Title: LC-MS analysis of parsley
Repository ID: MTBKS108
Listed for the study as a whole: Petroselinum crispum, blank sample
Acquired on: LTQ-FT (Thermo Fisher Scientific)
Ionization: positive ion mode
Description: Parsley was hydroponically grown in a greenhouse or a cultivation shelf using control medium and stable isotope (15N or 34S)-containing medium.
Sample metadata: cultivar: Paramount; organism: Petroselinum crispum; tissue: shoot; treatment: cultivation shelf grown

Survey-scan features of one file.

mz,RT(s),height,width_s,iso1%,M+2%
747.0896,3379,1.3e5,51,-,-
673.2219,3379,1.2e5,48,-,-
675.7502,3379,1.1e5,51,-,-
377.0868,3379,1.1e5,12,-,-
1139.2685,3379,9.6e4,34,-,-
563.8342,3379,8.8e4,51,-,-
368.5877,3379,8.1e4,13,-,-
483.7215,3379,7.4e4,53,-,-
1117.1718,3379,7.1e4,34,86,52
562.1524,3379,6.8e4,32,-,-
674.4836,3379,6.0e4,40,-,-
1201.2909,3379,5.7e4,21,76,-
1117.3477,3379,5.3e4,30,-,-
841.1265,3379,5.2e4,48,-,-
1156.2423,3379,4.8e4,34,-,-
520.0872,3379,4.5e4,53,-,-
519.9621,3379,4.0e4,52,-,-
520.9658,3379,3.9e4,46,-,-
866.1647,3379,3.6e4,10,-,-
518.8376,3381,9.5e4,51,-,-
368.6033,3381,9.5e4,8,-,-
425.3096,3381,8.6e4,8,-,-
1396.3528,3381,7.9e4,22,107,-
1343.8805,3381,7.7e4,22,-,-
482.1014,3381,7.1e4,51,-,-
671.9647,3381,5.8e4,46,-,-
1137.3217,3381,5.7e4,36,-,-
480.1716,3381,5.7e4,48,-,-
520.3380,3381,5.4e4,53,59,-
560.7590,3381,5.4e4,48,-,-
396.0942,3381,5.3e4,26,-,-
562.5122,3381,4.9e4,48,-,-
517.3459,3381,4.9e4,48,-,-
830.2141,3381,4.7e4,23,-,-
840.1446,3381,4.1e4,52,-,-
609.5337,3381,4.0e4,46,-,-
670.7118,3381,3.8e4,34,-,-
448.5398,3381,3.7e4,18,-,-
518.4639,3383,1.1e5,51,-,-
971.2470,3383,1.0e5,32,-,-
847.0664,3383,9.4e4,51,-,-
397.1011,3383,9.3e4,24,31,-
935.2253,3383,8.8e4,26,-,-
614.2903,3383,8.4e4,14,-,-
1353.9944,3383,7.0e4,24,-,-
1348.9170,3383,6.9e4,48,-,-
966.1206,3383,6.8e4,51,-,-
415.1114,3383,5.5e4,29,-,-
1397.8578,3383,4.3e4,16,-,-
957.1270,3383,4.2e4,51,-,-
1120.2278,3383,4.0e4,23,-,-
597.1010,3386,1.3e5,34,38,-
748.6438,3386,1.2e5,53,-,-
413.1008,3386,9.6e4,24,35,-
839.1651,3386,8.2e4,51,-,-
519.5867,3386,7.0e4,53,-,-
450.5052,3386,6.2e4,40,-,-
807.1659,3386,5.7e4,28,33,-
582.1303,3386,4.4e4,34,-,-
745.5418,3386,3.8e4,53,-,-
750.9874,3386,3.6e4,53,-,-
1120.6130,3387,1.3e5,48,-,-
1124.1136,3387,1.2e5,48,-,-
502.6275,3387,1.1e5,16,-,-
604.2031,3387,1.1e5,32,-,-
789.8288,3387,1.1e5,12,-,-
643.1515,3387,8.7e4,32,-,-
1105.7466,3387,8.4e4,6,-,-
921.4646,3387,7.2e4,6,-,-
395.0834,3387,6.4e4,32,29,-
425.3019,3387,6.3e4,8,-,-
460.7450,3387,6.3e4,16,-,-
437.1275,3387,5.8e4,16,-,-
561.6343,3387,4.7e4,51,-,-
1118.8707,3387,4.6e4,51,-,-
520.2126,3387,4.4e4,48,-,-
1118.3499,3387,3.7e4,30,-,-
1396.8550,3389,1.1e5,24,-,-
1119.2246,3389,1.0e5,32,-,-
559.1171,3389,6.6e4,38,-,-
394.9271,3389,6.2e4,21,-,-
564.7191,3389,5.6e4,51,-,-
480.8132,3389,5.4e4,48,-,-
1129.4051,3389,5.1e4,48,-,-
611.6055,3389,4.0e4,48,-,-
625.1404,3391,8.3e4,32,-,-
1155.2403,3391,7.9e4,36,-,-
578.1778,3391,7.8e4,36,-,-
751.7716,3391,6.8e4,40,-,-
1134.2437,3391,6.7e4,36,64,-
1423.3137,3391,6.2e4,22,108,-
972.2510,3391,5.9e4,28,-,-
963.5339,3391,4.0e4,53,-,-
425.3142,3391,3.8e4,18,-,-
1144.2451,3393,1.3e5,26,111,-
586.1047,3393,1.2e5,34,47,-
502.6434,3393,9.3e4,13,-,-
789.8554,3393,8.9e4,13,-,-
394.9367,3393,5.9e4,7,-,-
921.4829,3393,5.2e4,14,-,-
